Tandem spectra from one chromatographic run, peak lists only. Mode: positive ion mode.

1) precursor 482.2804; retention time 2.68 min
124.0469 69
137.0595 86
144.0789 76
161.0716 69
173.1258 69
210.1189 83
235.0978 79
267.1521 86
275.2521 72
285.1472 72
286.1373 69
320.0913 79
321.1344 83
323.1456 72
354.0867 72
356.6803 76
371.1490 69
383.0867 79
392.1325 100
441.1427 69
467.2926 76
479.2297 69

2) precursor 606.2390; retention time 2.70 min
91.0652 51
133.0877 95
190.0865 51
199.0687 54
240.0961 64
249.1415 51
256.0679 51
265.1058 54
267.1469 54
268.3329 54
307.1489 51
325.1658 64
337.0994 97
339.1481 56
365.1525 100
365.1902 67
387.1913 62
412.2626 56
482.6787 64
508.0409 59
603.1915 72
604.2045 82

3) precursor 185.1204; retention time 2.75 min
93.0722 78
97.9717 85
98.9707 85
101.9638 85
107.0817 78
109.1032 81
115.9783 70
118.9432 74
123.0370 70
125.0594 100
140.1046 89
145.9272 78
146.0473 85
152.0766 78
153.0565 81
155.0702 96
159.9708 78
160.0891 81
162.0521 78
163.9370 59
167.1113 63
181.9547 59

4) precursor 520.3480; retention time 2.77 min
103.0347 8
125.0965 8
133.0858 26
147.1064 8
177.1118 11
181.0547 9
191.1763 8
221.1346 7
269.1249 8
288.0001 8
291.9341 8
309.1849 10
351.0479 8
384.1732 7
415.2594 8
481.8929 8
488.1235 9
503.3061 100
504.3134 22
505.3112 9
507.4966 16
517.2331 8

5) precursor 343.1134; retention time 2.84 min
97.0653 3
102.0662 3
103.0548 3
105.0328 7
110.0349 10
134.0366 3
140.0466 5
145.0503 4
155.0727 8
163.0757 18
164.0755 3
177.1169 3
181.0497 100
182.0498 11
199.0590 10
235.0642 6
272.0650 3
287.1403 4
293.1821 4
325.0913 15
326.0906 5
341.1969 3

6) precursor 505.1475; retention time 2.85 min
119.0865 49
143.1425 53
149.1329 42
151.0339 49
171.0627 47
181.0480 82
203.0748 44
209.1564 87
211.1704 100
212.1687 49
221.1420 49
237.0528 42
243.2300 47
291.0311 51
313.3051 49
327.1154 44
331.1624 42
333.1626 49
362.1985 42
363.1148 53
471.3022 47
503.1412 51

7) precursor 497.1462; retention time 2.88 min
137.0596 9
140.0474 18
151.0404 15
152.0447 11
154.0567 10
156.0770 10
169.0533 9
181.0503 100
199.0633 11
231.0426 9
251.1193 9
265.1733 9
313.0991 14
325.0913 17
329.0817 10
331.1046 17
336.1414 10
337.1097 20
338.1146 9
343.0587 9
343.1000 30
495.6061 11

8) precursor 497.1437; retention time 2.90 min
93.0318 4
127.0408 4
151.0394 10
153.0554 6
167.0679 6
181.0494 100
182.0542 12
185.1141 5
199.0607 11
247.0995 4
283.0816 4
285.1325 5
297.1480 5
299.1613 5
307.1240 6
313.0904 5
325.0873 18
326.0957 5
337.1044 13
343.1027 19
427.1945 5
495.2066 6

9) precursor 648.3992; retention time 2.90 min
110.0689 10
125.0586 8
133.0906 11
195.1247 9
219.1361 9
257.2431 10
267.1543 9
307.1510 11
327.1513 9
327.2017 10
353.1892 8
383.1566 9
386.0341 9
389.1028 10
393.2276 8
399.1796 8
457.6808 10
540.2547 9
611.7471 10
631.3502 100
632.3633 13
643.1296 9

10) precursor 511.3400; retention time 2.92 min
153.0568 9
163.0814 8
167.0303 9
167.0645 10
181.0501 16
182.0567 8
183.0840 8
217.1131 9
222.0537 8
240.1239 8
255.1589 9
265.1526 8
267.1587 100
268.1573 33
325.0970 8
343.1104 16
344.1129 10
370.1004 9
396.0835 9
455.1623 9
480.1793 8
509.0186 8

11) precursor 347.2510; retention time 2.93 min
109.0638 7
124.0514 7
133.0960 7
134.0689 7
137.0607 13
142.9881 7
153.0208 7
153.0541 7
163.0736 7
179.1417 9
185.1158 100
186.1228 11
189.0901 8
197.0821 7
227.1668 7
233.0811 8
247.0091 8
275.1994 7
280.1091 8
304.2014 7
312.0923 9
345.2276 7

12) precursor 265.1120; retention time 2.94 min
95.0874 47
106.0739 45
111.0871 43
115.0552 53
119.0495 47
125.0979 100
133.0648 47
155.1064 45
168.1086 43
173.0620 85
181.1190 43
189.1096 94
209.1203 81
217.0881 45
228.1279 47
228.1687 49
241.1757 47
245.0701 55
245.1035 43
245.1424 43
247.1403 45
263.1240 79

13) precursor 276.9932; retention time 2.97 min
125.0931 8
128.0642 18
135.0514 8
156.0556 8
171.1005 13
176.9646 14
189.1126 16
189.1694 8
200.9727 13
201.1021 8
201.1641 9
215.1517 8
227.1305 46
229.9675 21
230.9778 59
245.1360 40
255.0509 11
257.2453 57
258.2555 13
258.9730 100
259.9776 22
261.1299 16

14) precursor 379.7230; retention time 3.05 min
125.0942 15
150.0660 13
189.1105 33
190.1166 9
191.1158 10
199.1220 10
220.0760 9
245.0629 13
248.1407 100
249.1434 19
250.1530 14
274.1350 9
279.1216 10
285.1493 9
319.1008 9
361.1588 9
368.7207 11
369.2248 9
371.1895 19
371.7014 35
373.2202 10
377.1652 13

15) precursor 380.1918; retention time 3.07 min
113.1079 6
149.0564 7
150.0661 15
166.0885 5
167.1099 5
171.1004 25
172.1028 17
179.1071 6
188.1071 5
189.1102 9
190.1224 6
195.1081 6
205.9322 5
219.0818 5
225.1115 6
227.1667 6
248.1388 100
249.1439 23
253.1872 6
274.1416 6
283.1586 6
373.2202 7

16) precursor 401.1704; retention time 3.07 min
129.0544 9
133.0877 10
135.0837 7
144.0742 7
146.0954 7
147.0775 7
151.0975 6
167.0701 10
173.0709 13
177.1170 7
181.0654 7
196.1064 8
211.0947 100
212.1016 11
217.0824 10
218.0926 9
265.1410 7
283.1252 8
296.1035 7
383.1624 9
399.1524 7
399.1964 11

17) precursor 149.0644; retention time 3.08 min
105.0337 100
109.0658 16
109.9793 22
132.0690 17

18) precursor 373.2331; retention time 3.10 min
105.0667 6
106.0759 6
109.1026 15
119.0869 9
133.0624 7
135.1171 23
136.1177 8
137.0976 7
144.0813 8
166.0936 6
169.0533 7
175.1500 14
193.1611 47
194.1643 14
195.1358 7
211.1689 100
212.1704 25
283.0749 8
291.0820 7
313.1045 7
335.1853 9
371.1684 8

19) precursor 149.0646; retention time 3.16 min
105.0331 100
130.0080 17
147.1111 26

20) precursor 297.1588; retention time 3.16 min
95.0931 4
103.0745 4
105.0695 4
109.0986 10
123.1147 9
127.0721 5
132.0575 4
134.0619 5
135.1137 4
149.0927 5
180.1061 4
200.0910 4
223.0768 4
239.2346 19
257.2472 100
258.2509 39
265.1376 5
273.0891 5
275.2566 19
276.2621 6
279.1375 10
282.1089 5

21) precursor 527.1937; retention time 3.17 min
125.0623 11
125.1031 6
133.0847 7
137.0676 6
140.0486 8
153.0543 16
181.0501 100
182.0506 7
185.0803 22
199.0635 18
201.1104 6
219.0831 6
325.0955 10
332.1074 6
343.1023 16
344.1165 11
385.0348 6
445.2318 6
488.2947 6
510.9579 6
523.7737 6
525.1898 6

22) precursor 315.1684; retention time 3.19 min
103.0549 11
105.0331 22
105.0714 17
107.0494 100
108.0530 30
121.0651 9
133.0654 76
134.0727 12
145.1213 9
149.0600 74
150.0670 15
157.1245 11
161.0943 11
177.0876 14
185.0898 10
191.1074 26
219.0214 11
255.0731 10
258.1529 13
267.1878 10
279.1381 29
298.1474 11

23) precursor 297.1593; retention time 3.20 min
101.0584 7
103.0762 7
105.0688 7
107.0480 11
111.1196 13
121.0974 7
123.0789 7
125.1321 9
131.1057 8
133.0647 22
142.0813 7
145.1242 13
153.0467 7
153.1235 12
231.0790 7
237.0927 8
239.2372 23
257.2471 100
258.2493 30
275.2553 48
282.1892 7
295.1534 11

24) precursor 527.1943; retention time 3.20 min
110.0397 7
111.0457 7
153.0547 17
181.0499 100
182.0529 7
185.0821 22
199.0633 16
226.0773 8
227.0978 7
239.1452 6
247.0605 6
270.1010 8
293.1024 11
293.1652 6
319.1523 9
323.0862 6
325.0930 15
341.2347 7
343.1016 25
346.1443 7
421.1753 7
519.8364 9

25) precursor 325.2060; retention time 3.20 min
109.0991 8
123.1163 10
124.1222 7
125.1321 7
137.1342 13
141.0971 9
143.1069 8
145.1204 8
157.0647 7
181.0538 8
185.1385 7
203.1145 8
233.1175 8
249.2608 12
263.3054 7
265.2510 10
267.2701 24
271.0495 9
271.1313 7
285.2785 100
286.2823 17
303.2885 34

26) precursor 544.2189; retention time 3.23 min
91.0520 6
117.0751 6
133.0871 9
135.0491 5
153.0587 9
154.0630 7
177.1126 8
181.0502 100
185.0809 12
199.0585 22
337.1032 29
343.1008 27
344.1077 6
360.7057 6
365.1916 7
438.1789 6
451.4922 6
459.3543 6
489.4996 6
498.5003 9
505.1371 6
507.4950 8

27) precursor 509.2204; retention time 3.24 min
110.0330 23
153.0492 12
155.0752 8
155.1024 10
176.0761 8
181.0499 100
182.0554 14
184.0715 8
195.1027 10
199.0585 8
241.1387 10
317.1388 11
321.1666 8
333.1520 8
343.1020 22
344.0967 12
345.1058 8
412.8484 10
418.1940 8
459.2903 9
501.8536 11
507.2412 11

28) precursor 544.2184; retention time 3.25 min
105.0322 6
125.0580 7
133.0874 7
153.0540 10
177.1162 11
181.0497 100
182.0526 19
185.0810 21
186.0793 6
195.1221 7
199.0603 19
233.0774 7
235.1011 5
239.1522 9
241.0734 5
285.2785 6
337.1045 35
337.1605 7
343.1016 48
344.1015 5
498.4959 6
531.3364 5

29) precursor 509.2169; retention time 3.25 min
153.0553 7
172.0654 8
181.0479 100
182.0522 9
199.0582 12
199.1110 13
209.1517 8
211.0971 7
215.0236 8
217.0458 8
231.1245 7
233.0757 10
234.0839 7
237.1112 8
283.0818 8
284.1064 9
313.2244 8
343.1034 34
373.0976 7
475.1043 8
487.3598 9
489.3062 7

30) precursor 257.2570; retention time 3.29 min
103.0749 100
107.0878 33
113.0632 21
117.0887 37
125.0956 42
131.1044 23
135.1254 27
139.1096 27
145.0542 21
145.1220 34
149.1147 23
149.1317 38
167.1449 22
173.1503 39
195.1692 22
205.1227 51
205.1808 23
219.2030 30
237.2226 31
239.1379 27
242.0563 24
255.2119 23

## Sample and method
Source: Homo sapiens
Mass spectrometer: maXis
Material: skin swab
Dataset: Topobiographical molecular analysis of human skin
